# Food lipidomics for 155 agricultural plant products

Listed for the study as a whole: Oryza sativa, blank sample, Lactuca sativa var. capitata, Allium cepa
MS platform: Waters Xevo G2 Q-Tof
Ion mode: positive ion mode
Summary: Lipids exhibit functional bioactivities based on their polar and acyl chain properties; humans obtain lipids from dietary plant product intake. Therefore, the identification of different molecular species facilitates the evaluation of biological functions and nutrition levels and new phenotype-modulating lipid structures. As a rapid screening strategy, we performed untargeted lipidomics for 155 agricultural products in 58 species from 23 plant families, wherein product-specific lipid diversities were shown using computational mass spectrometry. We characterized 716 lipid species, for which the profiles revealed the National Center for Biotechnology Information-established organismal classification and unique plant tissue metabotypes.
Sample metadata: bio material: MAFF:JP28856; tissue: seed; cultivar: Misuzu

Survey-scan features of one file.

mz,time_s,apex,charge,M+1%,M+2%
253.144,838,8.3e2,-,-,-
237.147,838,8.0e2,-,-,-
197.153,838,7.4e2,-,-,-
251.182,838,6.3e2,-,-,-
139.078,839,7.6e2,-,-,-
167.105,839,1.1e3,-,-,-
260.149,839,9.4e2,-,-,-
244.158,839,9.1e2,-,-,-
211.095,839,8.9e2,-,-,-
253.177,839,7.6e2,-,-,-
243.122,839,7.1e2,-,-,-
165.090,839,6.5e2,-,-,-
151.094,839,6.2e2,-,-,-
201.112,839,1.1e3,-,-,-
137.102,839,7.9e2,-,-,-
197.117,839,8.3e2,-,-,-
205.060,839,7.2e2,-,-,-
188.955,840,1.3e3,-,-,-
288.183,840,1.1e3,-,-,-
228.189,840,7.0e2,-,-,-
229.151,840,5.6e2,-,-,-
139.047,840,1.1e3,-,-,-
391.279,840,6.6e2,-,-,-
170.129,840,1.7e3,-,-,-
185.117,840,1.2e3,-,-,-
225.151,840,7.0e2,-,-,-
283.145,840,6.5e2,-,-,-
211.131,841,2.1e3,-,-,-
213.113,841,1.0e3,-,-,-
225.147,841,5.7e2,-,-,-
244.152,841,1.2e3,-,-,-
117.088,841,9.5e2,-,-,-
195.108,841,9.4e2,-,-,-
262.162,841,9.5e2,-,-,-
211.097,841,8.8e2,-,-,-
269.140,841,8.6e2,-,-,-
231.122,841,7.1e2,-,-,-
137.095,841,6.7e2,-,-,-
157.119,841,6.0e2,-,-,-
115.076,842,7.3e2,-,-,-
195.132,842,1.1e3,-,-,-
332.201,842,6.2e2,-,-,-
190.957,842,1.3e3,-,-,-
251.122,842,8.1e2,-,-,-
193.121,842,7.7e2,-,-,-
245.139,842,6.4e2,-,-,-
193.147,842,6.2e2,-,-,-
230.141,842,6.2e2,-,-,-
187.098,842,6.1e2,-,-,-
228.196,843,1.4e3,-,-,-
255.158,843,1.2e3,-,-,-
209.116,843,1.1e3,-,-,-
239.128,843,8.9e2,-,-,-
255.161,843,1.2e3,-,-,-
277.174,843,8.8e2,-,-,-
167.105,843,1.1e3,-,-,-
197.120,843,8.6e2,-,-,-
251.187,843,7.7e2,-,-,-
318.186,843,9.6e2,-,-,-
211.099,843,8.6e2,-,-,-
143.109,843,6.8e2,-,-,-
300.184,843,6.6e2,-,-,-
195.104,843,6.3e2,-,-,-
269.249,843,5.7e2,-,-,-
141.091,844,8.0e2,-,-,-
207.159,844,6.2e2,-,-,-
304.173,844,7.3e2,-,-,-
127.076,844,6.1e2,-,-,-
221.115,844,6.0e2,-,-,-
260.150,844,1.2e3,-,-,-
267.151,844,1.0e3,-,-,-
309.211,844,9.0e2,-,-,-
271.153,844,6.6e2,-,-,-
149.932,844,1.7e3,-,-,-
167.108,844,1.1e3,-,-,-
246.168,844,1.0e3,-,-,-
193.143,844,7.9e2,-,-,-
227.202,844,7.2e2,-,-,-
169.124,844,5.6e2,-,-,-
195.138,845,8.5e2,1,18,-
253.111,845,7.5e2,-,-,-
165.092,845,5.7e2,-,-,-
244.155,845,1.2e3,-,-,-
253.143,845,1.1e3,-,-,-
257.137,845,6.0e2,-,-,-
197.155,845,6.0e2,-,-,-
181.123,845,5.9e2,-,-,-
391.287,845,5.8e2,-,-,-
170.127,845,1.2e3,-,-,-
223.133,846,9.8e2,-,-,-
139.042,846,9.5e2,-,-,-
269.246,846,5.7e2,-,-,-
256.158,846,8.9e2,-,-,-
169.118,846,5.8e2,-,-,-
237.149,846,5.6e2,-,-,-
225.113,847,1.0e3,-,-,-
260.153,847,9.1e2,-,-,-
262.166,847,8.1e2,-,-,-
195.124,847,7.3e2,-,-,-
111.078,847,5.7e2,-,-,-
134.117,847,8.2e2,-,-,-
193.121,847,6.6e2,-,-,-
304.182,847,6.0e2,-,-,-
205.084,847,5.9e2,-,-,-
157.089,847,9.1e2,-,-,-
197.151,847,8.5e2,1,23,-
269.185,847,6.8e2,-,-,-
129.105,847,6.7e2,-,-,-
155.108,848,1.3e3,-,-,-
129.099,848,1.2e3,-,-,-
151.096,848,5.7e2,-,-,-
267.156,848,8.0e2,-,-,-
179.109,848,7.0e2,-,-,-
170.095,848,6.6e2,-,-,-
269.174,848,6.2e2,-,-,-
239.132,848,9.2e2,-,-,-
228.196,848,1.2e3,-,-,-
253.139,848,9.9e2,-,-,-
199.097,849,9.9e2,-,-,-
181.120,849,7.2e2,-,-,-
285.174,849,6.8e2,-,-,-
145.991,849,6.6e2,-,-,-
121.101,849,5.6e2,-,-,-
272.150,849,5.6e2,-,-,-
213.112,849,1.3e3,-,-,-
246.171,849,8.8e2,-,-,-
267.121,849,7.4e2,-,-,-
219.137,849,6.0e2,-,-,-
171.145,849,8.9e2,-,-,-
260.153,850,1.3e3,-,-,-
201.113,850,1.1e3,-,-,-
225.147,850,6.4e2,-,-,-
239.124,850,6.0e2,-,-,-
288.179,850,8.7e2,-,-,-
276.138,850,7.9e2,-,-,-
167.068,850,6.1e2,-,-,-
185.118,851,1.3e3,-,-,-
119.086,851,1.0e3,-,-,-
237.148,851,8.2e2,-,-,-
209.116,851,9.4e2,-,-,-
130.159,851,6.5e2,-,-,-
228.196,851,1.2e3,-,-,-
213.148,851,9.2e2,-,-,-
139.048,851,8.7e2,-,-,-
253.183,851,5.7e2,-,-,-
115.076,851,1.2e3,-,-,-
269.137,851,9.3e2,-,-,-
171.151,851,7.6e2,-,-,-
212.135,851,6.1e2,-,-,-
253.146,852,7.5e2,-,-,-
225.107,852,9.9e2,-,-,-
215.129,852,8.3e2,-,-,-
195.137,852,7.8e2,-,-,-
171.103,852,1.3e3,-,-,-
119.089,852,9.5e2,-,-,-
274.163,852,9.1e2,-,-,-
245.134,852,6.3e2,-,-,-
153.090,852,1.2e3,-,-,-
185.121,852,9.8e2,-,-,-
137.098,852,8.7e2,-,-,-
141.090,852,8.3e2,-,-,-
185.084,852,6.5e2,-,-,-
229.144,853,1.3e3,-,-,-
195.118,853,8.7e2,-,-,-
228.130,853,8.0e2,-,-,-
239.131,853,7.6e2,-,-,-
129.102,853,6.2e2,-,-,-
391.283,853,5.7e2,-,-,-
225.151,853,6.8e2,-,-,-
197.117,853,8.8e2,-,-,-
304.176,853,7.5e2,-,-,-
211.132,853,1.7e3,-,-,-
157.086,853,1.2e3,-,-,-
280.166,853,7.2e2,-,-,-
167.110,854,7.8e2,-,-,-
185.083,854,9.0e2,-,-,-
113.060,854,8.1e2,-,-,-
195.101,854,7.1e2,-,-,-
165.092,854,7.0e2,-,-,-
151.096,854,5.8e2,-,-,-
267.157,854,7.7e2,-,-,-
169.124,854,5.7e2,-,-,-
199.099,855,6.5e2,-,-,-
271.192,855,5.6e2,-,-,-
209.119,855,9.5e2,-,-,-
318.195,855,9.0e2,-,-,-
187.098,855,8.9e2,-,-,-
255.126,855,8.4e2,-,-,-
241.144,855,7.8e2,-,-,-
111.082,855,7.9e2,-,-,-
123.076,855,7.5e2,-,-,-
293.177,855,7.2e2,-,-,-
223.136,855,6.5e2,-,-,-
227.192,855,6.3e2,-,-,-
245.140,855,5.7e2,-,-,-
225.114,856,1.0e3,-,-,-
262.164,856,7.9e2,-,-,-
205.085,856,7.2e2,-,-,-
109.102,856,6.6e2,-,-,-
187.101,856,7.1e2,-,-,-
199.134,856,5.7e2,-,-,-
269.141,856,8.0e2,-,-,-
269.174,856,7.9e2,-,-,-
283.155,857,7.2e2,-,-,-
237.150,857,6.9e2,-,-,-
229.148,857,1.2e3,-,-,-
211.095,857,8.2e2,-,-,-
255.159,857,1.3e3,-,-,-
244.158,857,1.1e3,-,-,-
195.134,857,8.8e2,-,-,-
215.132,857,6.4e2,-,-,-
241.143,857,6.2e2,-,-,-
318.189,857,9.1e2,-,-,-
213.114,858,1.4e3,-,-,-
209.122,858,9.8e2,-,-,-
169.124,858,6.5e2,-,-,-
185.085,858,6.3e2,-,-,-
130.159,858,5.8e2,-,-,-
225.114,858,1.1e3,-,-,-
167.071,858,6.4e2,-,-,-
244.155,859,8.1e2,-,-,-
155.115,859,6.8e2,-,-,-
149.019,859,5.7e2,-,-,-
197.123,859,7.3e2,-,-,-
181.124,859,6.8e2,-,-,-
213.151,859,5.9e2,-,-,-
260.150,860,1.4e3,-,-,-
246.174,860,8.2e2,-,-,-
223.131,860,6.3e2,-,-,-
190.959,860,1.4e3,-,-,-
271.183,860,9.4e2,-,-,-
257.167,860,8.6e2,-,-,-
123.118,860,6.2e2,-,-,-
111.080,860,6.1e2,-,-,-
212.139,860,5.6e2,-,-,-
157.085,860,1.5e3,-,-,-
119.089,860,9.6e2,-,-,-
197.157,860,8.3e2,-,-,-
236.144,860,8.2e2,-,-,-
243.121,860,7.2e2,-,-,-
262.169,860,7.2e2,-,-,-
225.112,860,5.6e2,-,-,-
288.181,861,1.0e3,-,-,-
167.112,861,1.0e3,-,-,-
151.110,861,8.4e2,-,-,-
283.155,861,6.9e2,-,-,-
149.025,861,6.4e2,-,-,-
199.134,861,6.1e2,-,-,-
185.079,861,9.4e2,-,-,-
228.188,861,8.6e2,-,-,-
285.170,861,6.0e2,-,-,-
205.088,861,5.9e2,-,-,-
195.132,861,1.2e3,-,-,-
274.165,861,9.0e2,-,-,-
199.098,861,5.6e2,-,-,-
244.156,861,1.1e3,-,-,-
123.081,861,8.4e2,-,-,-
229.111,861,5.6e2,-,-,-
279.159,862,1.6e3,-,-,-
137.096,862,7.8e2,-,-,-
203.129,862,5.7e2,-,-,-
171.149,862,1.1e3,-,-,-
197.151,862,8.3e2,-,-,-
129.105,862,5.6e2,-,-,-
185.115,862,8.2e2,-,-,-
243.126,862,7.4e2,-,-,-
255.193,862,6.9e2,-,-,-
391.282,862,6.7e2,-,-,-
171.099,862,6.4e2,-,-,-
109.065,862,5.6e2,-,-,-
245.139,862,1.1e3,-,-,-
139.052,862,8.9e2,-,-,-
253.180,862,6.6e2,-,-,-
228.130,862,6.5e2,-,-,-
179.106,863,6.0e2,-,-,-
225.149,863,5.8e2,-,-,-
209.117,863,1.1e3,-,-,-
257.139,863,6.3e2,-,-,-
269.175,863,6.1e2,-,-,-
109.101,863,7.3e2,-,-,-
165.092,863,6.6e2,-,-,-
193.119,863,6.6e2,-,-,-
251.188,863,6.6e2,-,-,-
199.096,863,6.0e2,-,-,-
149.025,864,1.2e3,-,-,-
244.153,864,9.4e2,-,-,-
153.090,864,7.3e2,-,-,-
195.127,864,6.6e2,-,-,-
139.044,864,1.1e3,-,-,-
249.144,864,7.1e2,-,-,-
181.085,864,6.4e2,-,-,-
311.150,864,5.6e2,-,-,-
213.148,864,1.1e3,-,-,-
155.071,864,6.3e2,-,-,-
237.146,864,6.3e2,-,-,-
288.178,865,9.4e2,-,-,-
262.163,865,7.8e2,-,-,-
251.131,865,6.7e2,-,-,-
205.082,865,6.2e2,-,-,-
304.177,865,5.6e2,-,-,-
237.151,865,1.0e3,-,-,-
211.091,865,8.1e2,-,-,-
225.112,865,8.8e2,-,-,-
269.139,865,9.1e2,-,-,-
171.152,865,8.8e2,-,-,-
241.141,865,7.1e2,-,-,-
187.094,865,6.2e2,-,-,-
271.155,866,8.6e2,-,-,-
272.152,866,7.2e2,-,-,-
257.141,866,5.9e2,-,-,-
211.102,866,5.9e2,-,-,-
249.149,866,6.6e2,-,-,-
213.113,866,1.3e3,-,-,-
209.114,866,6.8e2,-,-,-
242.143,866,8.2e2,-,-,-
218.139,866,5.8e2,-,-,-
258.123,867,8.3e2,-,-,-
245.137,867,8.0e2,-,-,-
228.200,867,8.0e2,-,-,-
109.103,867,7.4e2,-,-,-
279.160,867,1.7e3,-,-,-
185.154,867,1.2e3,-,-,-
255.126,868,6.7e2,-,-,-
105.954,868,6.2e2,-,-,-
269.170,868,6.9e2,-,-,-
203.092,868,5.8e2,-,-,-
245.139,868,6.4e2,-,-,-
213.111,869,1.1e3,-,-,-
